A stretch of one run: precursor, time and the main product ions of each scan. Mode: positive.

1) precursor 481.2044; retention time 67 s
mz,intensity
481.206,26
321.164,3
320.154,19
319.151,100
311.873,3
302.124,26
278.136,9
277.129,62
259.122,5
213.984,2
140.070,10

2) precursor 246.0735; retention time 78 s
mz,intensity
246.074,100
224.928,5
189.117,4
155.035,5
144.022,3
127.040,22
124.088,68
99.045,5
84.960,4

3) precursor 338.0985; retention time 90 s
mz,intensity
238.085,5
235.073,5
230.059,5
225.281,5
218.047,9
212.059,26
201.992,4
187.052,7
180.068,16
168.066,13
166.050,43
163.040,7
148.050,4
147.044,100
127.052,17
123.082,5
119.050,4
90.992,4
81.070,5

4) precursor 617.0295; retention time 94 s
mz,intensity
456.001,12
454.998,73
436.987,20
322.992,10
282.997,20
273.028,11
264.986,43
255.017,31
238.010,9
237.007,70
220.997,23
219.000,13
208.997,15
207.017,10
202.986,9
190.987,10
177.007,30
169.002,10
164.042,12
163.039,100
158.997,22
150.991,41
149.014,12
145.029,9
132.981,13
131.002,22
112.992,10
100.991,10

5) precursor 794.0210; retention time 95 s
mz,intensity
424.980,24
423.981,4
406.970,8
378.990,25
377.991,7
318.993,6
317.981,17
316.974,19
293.983,4
292.980,6
292.004,4
290.994,25
289.992,5
283.963,4
275.975,4
255.971,5
253.988,5
252.979,40
251.971,30
249.960,5
235.977,8
234.969,29
227.973,4
164.042,12
163.039,100
145.029,10
135.044,8
117.034,4

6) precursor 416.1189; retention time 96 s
mz,intensity
260.024,2
164.042,30
163.039,100
145.030,10
136.049,2
135.045,7
132.989,7
127.040,4
119.009,3
86.097,3
85.029,2

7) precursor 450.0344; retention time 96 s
mz,intensity
383.031,2
365.024,6
339.039,14
322.035,2
321.027,12
311.047,2
303.020,2
279.001,2
274.032,9
273.028,88
256.996,2
256.021,11
255.017,100
254.993,6
242.979,2
237.007,33
218.999,5
211.031,6
202.986,28
184.976,23
177.009,4
163.039,19
158.999,6

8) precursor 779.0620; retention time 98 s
mz,intensity
456.003,7
454.998,42
436.987,9
427.018,6
409.008,12
390.996,5
295.017,4
293.032,6
282.997,6
277.006,4
275.024,5
273.028,11
264.986,15
255.017,31
238.011,8
237.007,77
236.985,4
220.997,6
218.997,13
177.007,10
164.042,11
163.039,100
158.996,9
150.991,9
145.028,9
135.046,8
131.002,6
112.992,5

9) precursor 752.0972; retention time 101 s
mz,intensity
635.886,8
572.064,37
410.106,63
391.999,28
366.086,39
350.089,7
340.041,40
322.023,58
298.028,43
290.359,7
282.030,7
280.017,37
264.020,14
258.279,7
258.031,13
245.066,32
241.026,6
240.018,87
237.010,8
234.992,10
224.026,24
222.009,10
164.036,8
163.041,42
154.052,15
147.044,100
85.048,5
84.961,6

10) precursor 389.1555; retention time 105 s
mz,intensity
194.044,6
193.089,3
182.048,2
177.057,3
167.036,3
164.044,10
163.039,32
161.060,7
155.054,6
154.050,100
149.023,23
147.044,3
145.030,2
140.073,3
136.041,13
85.029,3

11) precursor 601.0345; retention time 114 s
mz,intensity
456.001,5
454.998,32
436.987,11
297.028,5
282.997,11
264.986,26
257.033,12
248.053,13
239.023,20
221.015,9
220.999,7
219.018,6
208.997,6
207.018,7
202.989,6
190.986,5
177.007,19
169.002,5
158.996,17
150.991,22
149.012,13
148.047,11
147.044,100
132.981,7
131.002,17
119.049,11
112.991,9
100.991,5

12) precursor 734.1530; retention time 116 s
mz,intensity
382.102,3
381.098,19
380.095,100
380.049,4
380.028,3
377.087,2
296.060,3
218.042,10
197.064,3
196.061,6
185.042,4
180.055,2
179.053,8
178.050,19
150.055,2
147.046,3

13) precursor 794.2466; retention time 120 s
mz,intensity
447.346,2
243.069,6
242.066,48
225.059,13
224.055,100
212.055,11
197.064,7
196.060,63
195.048,2
194.045,19
181.037,11
166.050,17
153.054,5
137.047,3
85.028,2

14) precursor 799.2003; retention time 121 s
mz,intensity
495.083,3
428.108,3
427.104,22
426.100,100
409.097,3
397.093,3
396.090,14
291.990,2
266.982,3
246.037,3
232.051,5
231.047,50
218.043,3
209.985,4
203.052,17
191.055,13
190.048,2
186.045,6
185.042,82
169.047,2
166.050,3

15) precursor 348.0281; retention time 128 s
mz,intensity
325.011,11
307.000,19
285.985,9
283.984,9
268.012,5
266.977,6
265.974,37
256.992,6
255.990,49
243.973,8
240.998,5
239.996,42
237.980,28
230.995,8
225.980,9
221.985,20
212.985,12
212.001,17
210.988,12
209.985,100
200.000,7
181.990,41
169.990,7
164.034,7
151.979,18
128.963,6
113.964,5
95.049,7

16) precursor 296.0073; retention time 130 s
mz,intensity
296.007,23
279.178,2
278.178,3
277.996,12
274.030,13
268.017,3
263.118,3
258.033,4
257.025,3
256.019,55
255.994,3
254.028,5
250.939,7
250.071,7
246.035,7
241.005,3
240.022,3
232.928,12
217.090,3
215.022,2
204.936,3
201.037,6
200.030,20
198.037,3
120.981,9
102.970,22
84.960,100

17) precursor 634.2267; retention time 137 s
mz,intensity
447.350,2
216.063,25
210.084,14
209.081,100
198.053,11
191.071,2
182.092,3
181.086,28
178.058,4
177.055,30
153.091,12
150.065,4
149.060,36
125.060,6
121.065,13
106.041,7
93.033,11

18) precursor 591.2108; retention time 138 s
mz,intensity
591.206,100
430.183,10
429.177,39
365.129,23
356.131,27
351.111,20
333.378,4
267.120,58
232.074,40
205.078,5
203.084,7
192.897,5
140.070,6
104.953,5

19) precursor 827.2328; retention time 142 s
mz,intensity
441.120,6
440.116,27
410.103,30
409.098,100
380.091,8
379.087,38
277.055,5
266.982,12
260.053,9
246.037,28
231.048,33
230.042,13
218.041,6
186.050,13
185.042,34
169.047,27
158.055,8
157.047,17
156.039,6
141.052,14
128.045,13
127.037,12
125.021,11
114.029,7
113.021,16
97.026,14
96.018,14
95.010,12

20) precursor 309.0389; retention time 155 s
mz,intensity
292.156,16
290.135,7
288.062,5
286.060,5
286.023,32
277.051,25
269.016,7
268.013,75
258.028,11
250.002,7
249.076,13
240.018,19
221.081,5
213.043,6
212.039,100
209.000,8
207.065,9
203.034,61
189.036,72
180.031,19
166.052,22
166.036,18
165.042,19
162.007,5
138.055,8
120.981,5
102.970,14
84.960,89

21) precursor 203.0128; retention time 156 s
mz,intensity
198.007,7
162.010,2
159.039,7
150.031,100
141.026,56
139.982,8
132.022,4
127.028,20
118.023,6
84.960,5

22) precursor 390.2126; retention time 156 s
mz,intensity
390.213,97
373.066,2
245.030,3
212.058,3
194.045,12
167.034,10
166.050,10
150.027,5
149.023,100
140.071,3
136.062,13

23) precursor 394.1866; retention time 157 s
mz,intensity
394.186,100
363.163,17
362.160,62
348.186,3
334.169,3
319.177,2
318.170,14
316.154,10
285.062,2
263.094,6
262.111,3
247.100,2
244.099,5
242.141,4
235.099,5
221.082,2
220.076,2
215.059,3
195.050,2
194.045,51
185.045,8
180.042,2
153.057,9
152.058,2
121.066,2
110.061,3
95.050,2
91.055,2

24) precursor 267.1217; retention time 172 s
mz,intensity
267.120,100
259.108,1
258.101,9
250.147,1
249.151,1
249.109,9
249.085,1
246.037,1
245.050,2
240.094,1
235.097,1
220.910,1
210.084,2
209.079,21
208.063,3
193.084,5
181.104,1
138.129,6
136.063,3
123.045,1
121.102,1
109.102,1
107.087,1
105.034,9
85.029,1
84.960,5
84.082,3
81.071,1

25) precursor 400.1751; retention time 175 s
mz,intensity
400.175,40
372.187,4
369.210,5
369.157,2
280.121,3
265.145,5
260.128,6
248.096,4
177.056,3
154.052,3
140.070,7
122.068,11
121.065,100
95.050,3
93.071,5
91.055,2

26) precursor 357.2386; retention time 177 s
mz,intensity
357.239,100
325.218,10
322.204,5
313.087,9
236.104,4
235.100,11
220.937,5
216.163,3
196.100,14
190.096,3
189.091,15
179.072,4
177.057,15
166.050,35
164.045,10
163.039,98
151.114,3
147.045,5
145.030,11
139.040,7
137.097,9
137.061,5
136.078,9
135.045,3
123.082,3
119.086,4
95.086,3
90.977,14

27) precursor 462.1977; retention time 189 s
mz,intensity
418.270,7
413.151,4
321.139,3
249.148,12
241.126,2
231.142,4
217.001,4
207.138,5
189.129,2
184.073,100
184.050,4
171.119,3
156.079,3
125.001,6
121.065,5
110.071,6
105.071,2
95.086,2
93.071,4
91.055,3
86.097,10
81.071,3
81.034,3

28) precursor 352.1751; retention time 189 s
mz,intensity
352.173,100
334.170,4
333.139,7
329.068,1
321.221,2
321.149,9
320.147,39
315.129,1
309.218,1
288.930,1
264.163,1
258.116,4
230.140,11
230.120,2
169.027,2
166.049,4
165.041,3
159.067,2
141.042,2
124.088,2
121.102,1
121.065,2
109.102,1
105.070,1
95.086,1
83.050,1
81.070,1
79.055,1

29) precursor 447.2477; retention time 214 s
mz,intensity
287.057,46
275.269,23
247.093,23
244.175,17
191.107,28
188.112,19
163.819,18
159.083,22
149.098,18
138.056,24
131.087,24
123.056,21
121.066,100
107.086,34
104.993,19

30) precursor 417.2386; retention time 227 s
mz,intensity
417.238,100
333.133,2
287.131,1
280.210,6
279.206,27
279.179,1
279.163,1
260.189,1
177.057,1
149.109,1
90.977,2

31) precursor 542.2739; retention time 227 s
mz,intensity
542.274,100
410.825,2
370.134,8
290.346,2
275.125,2
213.934,2
153.056,4
143.969,2
140.083,2
140.070,2
125.097,2
122.070,5
121.065,50
95.086,2
93.071,2

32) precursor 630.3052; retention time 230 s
mz,intensity
555.273,9
484.257,7
483.252,20
467.246,8
466.245,33
465.241,100
414.190,7
397.184,7
396.171,14
380.232,6
362.216,8
313.166,8
312.162,29
305.210,26
294.151,16
283.115,6
278.190,10
273.184,12
268.088,14
267.081,7
253.069,6
231.043,15
166.071,6
163.114,5
145.063,11
125.098,6
119.087,6
81.070,15

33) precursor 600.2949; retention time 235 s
mz,intensity
600.294,3
525.262,5
455.242,7
454.245,33
453.242,100
385.176,10
384.171,22
368.225,9
351.216,3
350.215,13
344.140,4
333.187,3
283.155,4
282.152,26
275.200,7
271.108,4
270.103,9
264.141,4
242.121,8
231.043,7
216.056,3
168.084,8
133.101,3
114.037,3
107.085,4
95.086,4
93.070,3
81.070,6

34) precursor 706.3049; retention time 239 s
mz,intensity
513.271,6
498.254,20
496.268,5
495.263,17
381.103,19
380.094,100
379.087,98
365.237,21
333.209,24
291.200,7
285.171,5
231.050,5
218.045,19
201.038,5
200.032,62
186.051,6
185.044,18
169.049,27
157.049,9
151.114,5
133.101,5
127.969,4
127.038,9
113.022,7
97.027,4
96.019,8
95.011,8
83.011,6

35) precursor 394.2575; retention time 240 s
mz,intensity
394.257,100
385.915,1
377.238,4
363.272,2
335.152,1
307.155,1
257.084,4
239.148,7
238.141,56
238.119,2
231.105,6
179.107,4
158.155,1
124.101,2
123.117,2
123.082,1
95.086,1
84.082,1
81.071,2

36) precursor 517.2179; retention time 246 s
mz,intensity
517.217,18
423.243,3
407.229,4
406.228,29
405.225,100
405.174,4
350.208,3
349.199,11
277.184,3
184.073,4
140.070,2
137.060,7
134.982,5

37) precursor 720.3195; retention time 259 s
mz,intensity
720.329,4
527.293,13
512.273,15
510.286,16
509.272,49
381.098,24
380.095,100
379.087,86
363.218,4
357.019,3
347.224,12
231.049,4
218.046,14
216.030,5
201.038,16
200.032,79
185.044,6
169.047,24
157.049,20
141.053,7
139.947,3
128.046,4
127.038,6
125.022,11
113.022,12
97.027,11
96.019,8
95.011,6

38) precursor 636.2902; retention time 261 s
mz,intensity
636.291,100
618.298,9
533.649,8
508.259,35
507.251,73
421.005,7
364.203,8
363.201,13
278.078,13
184.075,30
177.206,6

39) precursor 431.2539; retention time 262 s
mz,intensity
431.254,100
412.346,1
307.214,1
306.206,7
294.225,8
293.222,33
292.156,1
288.198,1
274.147,1
273.230,2
272.222,8
254.215,3
200.204,2
176.034,2
149.109,2
140.070,2
139.040,1
133.066,1
121.102,1
121.066,1
119.087,2
109.102,1
105.070,6
95.086,1
95.050,1
90.977,1
88.113,1
81.071,1

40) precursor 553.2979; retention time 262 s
mz,intensity
553.298,75
483.230,3
331.103,2
185.077,10
184.073,100
125.000,7
105.071,2
86.096,11

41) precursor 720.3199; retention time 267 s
mz,intensity
527.290,9
512.265,7
510.284,9
509.272,41
381.102,8
380.095,100
379.088,75
363.219,6
347.223,11
200.032,68
185.045,9
169.049,28
157.048,8
127.038,7
125.022,5
113.061,6
113.022,6
96.019,13
95.011,6
90.878,5

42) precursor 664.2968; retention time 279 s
mz,intensity
465.222,7
447.357,5
355.187,9
293.215,8
275.200,21
257.193,2
194.047,6
178.053,4
166.052,6
163.113,4
163.039,10
159.119,2
149.097,3
148.048,11
147.119,6
147.044,100
145.103,4
133.103,5
121.103,5
119.087,6
119.049,9
109.066,5
107.087,5
105.071,5
95.050,2
93.070,2
91.055,6
81.071,5

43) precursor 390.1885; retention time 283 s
mz,intensity
372.220,6
368.183,5
367.179,20
358.202,6
355.187,5
350.172,6
349.169,26
331.158,11
287.116,7
286.105,5
285.100,26
273.101,8
270.109,6
269.106,34
268.094,4
267.090,23
255.125,4
255.094,21
251.095,6
193.123,12
167.034,11
166.050,7
163.112,4
150.029,5
149.023,100
139.041,6
105.070,19
81.034,5

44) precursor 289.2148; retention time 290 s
mz,intensity
273.185,25
257.190,29
173.133,22
171.117,17
161.132,17
159.117,33
157.101,16
149.096,17
147.117,67
145.101,55
135.119,14
135.080,26
133.101,95
131.086,34
121.101,22
119.086,85
117.070,20
109.101,14
107.086,33
105.070,100
97.101,13
95.086,34
93.070,37
91.054,48
90.977,21
83.086,18
81.070,46
79.054,27

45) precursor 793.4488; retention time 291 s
mz,intensity
439.199,3
438.197,28
437.193,100
380.249,4
379.246,14

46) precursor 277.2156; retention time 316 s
mz,intensity
259.205,15
236.173,13
235.169,50
179.143,36
165.127,18
161.132,21
151.112,24
149.133,35
147.117,28
145.101,12
135.117,75
133.101,40
123.117,14
121.101,72
119.086,30
111.080,55
109.101,34
109.065,12
107.086,72
105.070,33
99.080,20
95.086,60
95.049,24
93.070,100
91.054,34
83.086,25
81.070,72
79.054,59

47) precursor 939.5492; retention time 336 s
mz,intensity
663.253,7
662.253,23
661.251,34
647.234,2
631.225,18
630.227,60
629.224,96
598.201,5
597.199,8
588.216,2
587.215,4
570.206,6
569.204,9
558.196,18
557.198,53
556.195,100
530.213,2
529.207,3
528.199,2
525.170,5
524.167,10
515.186,2
499.183,3
498.184,10
497.181,21
496.174,3

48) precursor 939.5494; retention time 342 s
mz,intensity
663.251,6
662.253,22
661.251,37
647.232,2
631.225,18
630.227,58
629.225,100
598.200,6
597.200,10
587.212,4
574.202,2
570.207,6
569.203,8
558.196,14
557.197,48
556.196,95
530.210,2
529.207,4
528.201,3
525.167,5
524.166,8
515.190,2
514.184,3
499.181,2
498.183,10
497.181,21
496.173,3

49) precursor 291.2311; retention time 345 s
mz,intensity
275.201,17
273.188,12
259.209,11
173.135,11
163.148,18
161.133,16
159.119,13
149.133,49
149.096,21
147.117,25
145.101,17
136.122,11
135.117,81
133.101,29
131.087,14
123.118,12
121.101,84
119.085,31
109.101,34
107.086,75
105.070,28
95.086,60
95.050,12
93.070,100
91.054,21
83.086,15
81.070,67
79.054,59

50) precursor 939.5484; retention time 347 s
mz,intensity
663.251,9
662.254,27
661.251,45
647.234,2
631.227,19
630.227,55
629.225,100
601.231,2
599.203,2
598.202,6
597.198,12
587.214,3
571.208,2
570.205,5
569.204,8
558.196,14
557.198,41
556.196,77
530.211,3
529.207,3
528.199,2
525.167,6
524.167,9
515.187,3
514.184,2
498.183,7
497.181,18
496.174,3

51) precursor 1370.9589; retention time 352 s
mz,intensity
709.517,4
708.509,7
665.461,5
664.457,41
663.454,86
609.399,4
608.394,23
607.391,52
597.486,3
553.334,3
552.331,20
551.328,48
497.274,3
496.269,32
495.266,100
440.206,12
439.203,57
384.142,4
383.141,22
327.077,5

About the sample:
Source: Zea mays with Bacillus subtilis
Acquired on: Q-Exactive
Preparation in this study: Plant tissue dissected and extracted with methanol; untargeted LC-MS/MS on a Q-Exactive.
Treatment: Bacillus subtilis inoculation
Material: corn plant tissue
Extract: methanol
Data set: Corn-Bacillus Interaction V
Repository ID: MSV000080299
